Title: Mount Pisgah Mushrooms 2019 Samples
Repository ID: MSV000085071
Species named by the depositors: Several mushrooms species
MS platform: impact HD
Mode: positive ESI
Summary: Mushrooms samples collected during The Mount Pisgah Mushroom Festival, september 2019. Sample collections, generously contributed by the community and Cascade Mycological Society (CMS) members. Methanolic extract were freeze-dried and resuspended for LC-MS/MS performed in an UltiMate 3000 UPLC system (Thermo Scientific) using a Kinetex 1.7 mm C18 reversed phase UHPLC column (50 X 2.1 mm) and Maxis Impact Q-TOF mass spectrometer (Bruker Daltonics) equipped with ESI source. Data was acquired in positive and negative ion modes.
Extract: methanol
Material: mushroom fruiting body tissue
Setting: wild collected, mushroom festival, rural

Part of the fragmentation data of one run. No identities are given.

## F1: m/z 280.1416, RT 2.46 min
m/z 81.041 intensidad 0.05
m/z 84.999 intensidad 1.00
m/z 86.002 intensidad 0.04
m/z 91.026 intensidad 0.24
m/z 105.042 intensidad 0.07
m/z 120.056 intensidad 0.04
m/z 144.079 intensidad 0.15
m/z 220.116 intensidad 0.03
m/z 221.064 intensidad 0.08
m/z 280.141 intensidad 0.20

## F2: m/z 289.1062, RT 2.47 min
m/z 144.060 intensidad 0.17
m/z 168.062 intensidad 0.26
m/z 170.075 intensidad 1.00
m/z 171.079 intensidad 0.16
m/z 180.062 intensidad 0.25
m/z 181.066 intensidad 0.14
m/z 182.076 intensidad 0.18
m/z 210.073 intensidad 0.15
m/z 216.086 intensidad 0.39
m/z 226.069 intensidad 0.15

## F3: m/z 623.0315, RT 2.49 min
m/z 393.963 intensidad 0.18
m/z 413.971 intensidad 0.11
m/z 415.966 intensidad 0.12
m/z 455.984 intensidad 0.18
m/z 475.989 intensidad 0.19
m/z 477.986 intensidad 0.35
m/z 540.004 intensidad 0.87
m/z 541.009 intensidad 0.11
m/z 558.014 intensidad 0.26
m/z 623.031 intensidad 1.00

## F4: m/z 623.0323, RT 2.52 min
m/z 331.944 intensidad 0.12
m/z 393.964 intensidad 0.19
m/z 413.971 intensidad 0.13
m/z 415.967 intensidad 0.11
m/z 455.983 intensidad 0.18
m/z 475.991 intensidad 0.20
m/z 477.985 intensidad 0.31
m/z 540.004 intensidad 0.88
m/z 558.016 intensidad 0.31
m/z 623.032 intensidad 1.00

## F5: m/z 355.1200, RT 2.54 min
m/z 103.027 intensidad 0.06
m/z 130.041 intensidad 0.06
m/z 131.025 intensidad 0.54
m/z 132.029 intensidad 0.04
m/z 156.059 intensidad 0.13
m/z 186.072 intensidad 0.84
m/z 187.076 intensidad 0.10
m/z 232.081 intensidad 1.00
m/z 233.085 intensidad 0.11

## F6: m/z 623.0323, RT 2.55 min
m/z 331.943 intensidad 0.08
m/z 393.963 intensidad 0.14
m/z 413.969 intensidad 0.11
m/z 415.966 intensidad 0.10
m/z 455.982 intensidad 0.16
m/z 475.990 intensidad 0.16
m/z 477.985 intensidad 0.30
m/z 540.004 intensidad 0.81
m/z 558.015 intensidad 0.25
m/z 623.032 intensidad 1.00

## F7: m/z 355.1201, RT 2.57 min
m/z 103.027 intensidad 0.07
m/z 130.041 intensidad 0.06
m/z 131.025 intensidad 0.66
m/z 132.028 intensidad 0.06
m/z 156.059 intensidad 0.15
m/z 186.072 intensidad 0.98
m/z 187.076 intensidad 0.11
m/z 232.081 intensidad 1.00
m/z 233.085 intensidad 0.11

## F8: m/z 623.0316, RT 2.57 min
m/z 393.966 intensidad 0.17
m/z 413.970 intensidad 0.11
m/z 415.965 intensidad 0.10
m/z 455.984 intensidad 0.15
m/z 475.989 intensidad 0.20
m/z 477.985 intensidad 0.30
m/z 540.004 intensidad 0.84
m/z 541.010 intensidad 0.10
m/z 558.015 intensidad 0.28
m/z 623.031 intensidad 1.00

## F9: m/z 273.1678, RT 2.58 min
m/z 68.019 intensidad 0.10
m/z 84.015 intensidad 0.29
m/z 96.017 intensidad 0.08
m/z 113.044 intensidad 0.09
m/z 114.029 intensidad 1.00
m/z 130.025 intensidad 0.69
m/z 142.026 intensidad 0.57
m/z 159.054 intensidad 0.22
m/z 184.056 intensidad 0.04
m/z 210.130 intensidad 0.05

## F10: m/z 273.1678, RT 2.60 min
m/z 68.018 intensidad 0.05
m/z 84.015 intensidad 0.46
m/z 96.017 intensidad 0.10
m/z 113.045 intensidad 0.13
m/z 114.029 intensidad 1.00
m/z 115.033 intensidad 0.05
m/z 130.025 intensidad 0.57
m/z 142.027 intensidad 0.58
m/z 159.054 intensidad 0.14
m/z 210.130 intensidad 0.07

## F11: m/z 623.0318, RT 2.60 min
m/z 393.964 intensidad 0.13
m/z 413.970 intensidad 0.10
m/z 415.966 intensidad 0.11
m/z 455.984 intensidad 0.17
m/z 475.989 intensidad 0.19
m/z 477.986 intensidad 0.31
m/z 540.003 intensidad 0.87
m/z 541.009 intensidad 0.11
m/z 558.015 intensidad 0.27
m/z 623.031 intensidad 1.00

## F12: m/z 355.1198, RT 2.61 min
m/z 130.026 intensidad 0.13
m/z 131.026 intensidad 0.54
m/z 148.999 intensidad 0.14
m/z 156.059 intensidad 0.14
m/z 186.073 intensidad 0.98
m/z 206.099 intensidad 0.10
m/z 224.113 intensidad 0.07
m/z 232.081 intensidad 1.00
m/z 233.086 intensidad 0.08
m/z 245.065 intensidad 0.08

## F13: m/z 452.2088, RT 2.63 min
m/z 123.055 intensidad 0.02
m/z 136.038 intensidad 0.30
m/z 137.040 intensidad 0.02
m/z 258.121 intensidad 0.05
m/z 276.132 intensidad 0.54
m/z 277.135 intensidad 0.11
m/z 320.161 intensidad 1.00
m/z 321.165 intensidad 0.20
m/z 452.208 intensidad 0.13

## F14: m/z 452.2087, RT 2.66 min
m/z 136.038 intensidad 0.33
m/z 258.121 intensidad 0.06
m/z 276.132 intensidad 0.65
m/z 277.136 intensidad 0.14
m/z 300.132 intensidad 0.14
m/z 318.145 intensidad 1.00
m/z 319.150 intensidad 0.16
m/z 320.161 intensidad 0.81
m/z 321.165 intensidad 0.18
m/z 452.209 intensidad 0.10

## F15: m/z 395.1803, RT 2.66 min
m/z 84.015 intensidad 0.24
m/z 88.011 intensidad 0.13
m/z 130.026 intensidad 1.00
m/z 154.028 intensidad 0.18
m/z 161.078 intensidad 0.13
m/z 171.056 intensidad 0.11
m/z 200.038 intensidad 0.10
m/z 217.065 intensidad 0.31
m/z 252.145 intensidad 0.64
m/z 253.148 intensidad 0.08

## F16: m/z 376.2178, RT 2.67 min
m/z 69.039 intensidad 0.31
m/z 86.031 intensidad 0.64
m/z 97.037 intensidad 0.40
m/z 114.029 intensidad 0.26
m/z 115.049 intensidad 0.25
m/z 131.057 intensidad 1.00
m/z 140.048 intensidad 0.34
m/z 146.095 intensidad 0.69
m/z 185.072 intensidad 0.27
m/z 263.147 intensidad 0.27

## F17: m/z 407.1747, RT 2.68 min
m/z 95.057 intensidad 0.10
m/z 137.073 intensidad 0.14
m/z 164.086 intensidad 0.09
m/z 192.119 intensidad 0.08
m/z 238.128 intensidad 0.52
m/z 239.131 intensidad 0.08
m/z 266.125 intensidad 0.98
m/z 267.128 intensidad 0.16
m/z 284.137 intensidad 1.00
m/z 285.141 intensidad 0.14

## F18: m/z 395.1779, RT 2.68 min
m/z 84.015 intensidad 0.20
m/z 88.010 intensidad 0.11
m/z 130.025 intensidad 0.88
m/z 154.028 intensidad 0.13
m/z 178.104 intensidad 0.15
m/z 206.137 intensidad 0.15
m/z 217.064 intensidad 0.23
m/z 252.145 intensidad 1.00
m/z 253.147 intensidad 0.16
m/z 270.158 intensidad 0.09

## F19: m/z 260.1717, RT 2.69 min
m/z 84.999 intensidad 1.00
m/z 99.016 intensidad 0.51
m/z 105.043 intensidad 0.08
m/z 142.041 intensidad 0.11
m/z 143.051 intensidad 0.09
m/z 160.055 intensidad 0.60
m/z 170.040 intensidad 0.12
m/z 201.092 intensidad 0.11
m/z 202.067 intensidad 0.10
m/z 260.171 intensidad 0.16

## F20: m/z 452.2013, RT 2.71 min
m/z 99.028 intensidad 0.44
m/z 127.025 intensidad 0.12
m/z 130.025 intensidad 0.22
m/z 145.038 intensidad 1.00
m/z 146.041 intensidad 0.07
m/z 153.044 intensidad 0.21
m/z 181.041 intensidad 0.20
m/z 199.053 intensidad 0.34
m/z 220.120 intensidad 0.13
m/z 256.079 intensidad 0.11

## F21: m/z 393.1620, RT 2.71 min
m/z 84.015 intensidad 0.06
m/z 127.087 intensidad 0.04
m/z 130.025 intensidad 0.20
m/z 136.038 intensidad 0.19
m/z 137.998 intensidad 0.04
m/z 154.028 intensidad 0.03
m/z 217.065 intensidad 0.05
m/z 262.152 intensidad 1.00
m/z 263.155 intensidad 0.16
m/z 270.156 intensidad 0.07

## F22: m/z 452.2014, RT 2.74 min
m/z 99.028 intensidad 0.30
m/z 127.026 intensidad 0.09
m/z 130.026 intensidad 0.16
m/z 145.038 intensidad 1.00
m/z 153.044 intensidad 0.15
m/z 181.042 intensidad 0.09
m/z 199.053 intensidad 0.30
m/z 220.120 intensidad 0.08
m/z 256.080 intensidad 0.07
m/z 274.091 intensidad 0.07

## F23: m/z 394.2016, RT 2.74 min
m/z 127.087 intensidad 0.03
m/z 136.038 intensidad 0.20
m/z 262.152 intensidad 1.00
m/z 263.155 intensidad 0.16
m/z 270.158 intensidad 0.02
m/z 394.200 intensidad 0.04

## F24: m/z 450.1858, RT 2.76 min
m/z 99.028 intensidad 0.40
m/z 127.026 intensidad 0.12
m/z 130.026 intensidad 0.71
m/z 145.038 intensidad 1.00
m/z 153.046 intensidad 0.26
m/z 177.013 intensidad 0.60
m/z 177.998 intensidad 0.13
m/z 181.042 intensidad 0.18
m/z 195.024 intensidad 0.15
m/z 199.053 intensidad 0.40

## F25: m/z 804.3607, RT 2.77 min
m/z 514.206 intensidad 0.21
m/z 515.208 intensidad 0.06
m/z 525.174 intensidad 0.04
m/z 540.206 intensidad 0.07
m/z 542.201 intensidad 1.00
m/z 543.205 intensidad 0.29
m/z 544.208 intensidad 0.06
m/z 560.212 intensidad 0.08
m/z 802.363 intensidad 0.03
m/z 804.361 intensidad 0.44

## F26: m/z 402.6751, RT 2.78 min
m/z 69.038 intensidad 0.49
m/z 97.036 intensidad 0.45
m/z 252.035 intensidad 0.38
m/z 253.047 intensidad 0.51
m/z 254.052 intensidad 0.55
m/z 255.064 intensidad 1.00
m/z 271.063 intensidad 0.42
m/z 283.060 intensidad 0.44
m/z 350.104 intensidad 0.46
m/z 352.123 intensidad 0.40

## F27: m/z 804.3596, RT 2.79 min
m/z 514.206 intensidad 0.21
m/z 515.210 intensidad 0.07
m/z 525.178 intensidad 0.03
m/z 540.204 intensidad 0.07
m/z 542.201 intensidad 1.00
m/z 543.204 intensidad 0.29
m/z 544.208 intensidad 0.04
m/z 560.210 intensidad 0.08
m/z 561.218 intensidad 0.03
m/z 804.358 intensidad 0.42

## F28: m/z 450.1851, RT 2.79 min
m/z 99.027 intensidad 0.31
m/z 130.025 intensidad 0.73
m/z 145.038 intensidad 1.00
m/z 153.044 intensidad 0.23
m/z 177.013 intensidad 0.70
m/z 177.996 intensidad 0.18
m/z 181.042 intensidad 0.12
m/z 195.025 intensidad 0.23
m/z 199.053 intensidad 0.41
m/z 288.053 intensidad 0.15

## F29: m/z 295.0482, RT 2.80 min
m/z 105.006 intensidad 0.20
m/z 105.043 intensidad 0.34
m/z 133.005 intensidad 0.36
m/z 136.998 intensidad 0.13
m/z 161.002 intensidad 0.11
m/z 221.046 intensidad 0.12
m/z 239.054 intensidad 1.00
m/z 240.056 intensidad 0.15
m/z 249.039 intensidad 0.12
m/z 276.146 intensidad 0.32

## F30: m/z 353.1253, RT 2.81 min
m/z 98.032 intensidad 0.31
m/z 103.027 intensidad 0.06
m/z 116.045 intensidad 0.15
m/z 120.056 intensidad 1.00
m/z 121.058 intensidad 0.07
m/z 131.025 intensidad 0.04
m/z 144.043 intensidad 0.30
m/z 146.039 intensidad 0.03
m/z 162.055 intensidad 0.12
m/z 166.066 intensidad 0.18
